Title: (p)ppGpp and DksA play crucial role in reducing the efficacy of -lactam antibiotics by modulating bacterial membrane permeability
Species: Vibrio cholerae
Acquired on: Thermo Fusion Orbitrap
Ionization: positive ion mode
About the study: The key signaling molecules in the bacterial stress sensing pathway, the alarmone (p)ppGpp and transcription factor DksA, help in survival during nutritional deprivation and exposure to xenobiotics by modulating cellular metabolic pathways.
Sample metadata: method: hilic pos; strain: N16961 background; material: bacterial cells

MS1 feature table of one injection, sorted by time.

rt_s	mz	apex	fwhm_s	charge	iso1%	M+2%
303	335.9830	7.7e3	13	-	-	-
303	243.2876	5.8e3	20	-	-	-
305	314.2075	3.6e4	9	-	-	-
305	470.5792	2.4e4	7	-	-	-
305	276.1555	1.4e4	13	-	-	-
305	391.9444	9.7e3	7	-	-	-
305	146.1176	9.6e3	16	-	-	-
305	86.0602	8.5e3	43	-	-	-
307	166.1227	8.7e4	7	-	-	-
307	167.0815	2.2e4	12	-	-	-
307	122.0965	9.7e3	18	-	-	-
307	264.2534	6.1e3	16	-	-	-
307	282.2793	5.8e3	34	-	-	-
308	307.0440	9.1e4	16	1	9	-
308	316.3092	4.7e4	7	2	46	-
308	269.0881	3.2e4	11	-	-	-
308	235.1540	3.0e4	356	-	-	-
308	378.1524	3.0e4	7	-	-	-
308	100.1122	2.6e4	9	-	-	-
308	175.0017	2.4e4	28	-	-	-
308	886.5243	1.8e4	9	1	43	-
308	606.0613	1.7e4	9	-	-	-
308	679.9938	1.1e4	9	-	-	-
308	618.7001	9.8e3	9	-	-	-
310	606.9759	9.6e4	7	-	-	-
310	98.9843	7.8e4	9	-	-	-
310	380.9282	7.3e4	11	-	-	-
310	553.0461	7.2e4	7	-	-	-
310	173.0210	6.8e4	9	-	-	-
310	591.0020	6.1e4	7	-	-	-
310	454.8608	4.5e4	11	-	-	-
310	680.9084	4.3e4	7	-	-	-
310	115.0867	4.1e4	7	-	-	-
310	167.1179	4.1e4	7	-	-	-
310	664.9345	3.1e4	7	-	-	-
310	515.0903	3.0e4	7	-	-	-
310	682.9060	2.4e4	7	-	-	-
310	608.9736	2.1e4	7	-	-	-
310	890.9824	2.0e4	7	-	-	-
310	756.8382	1.9e4	7	-	-	-
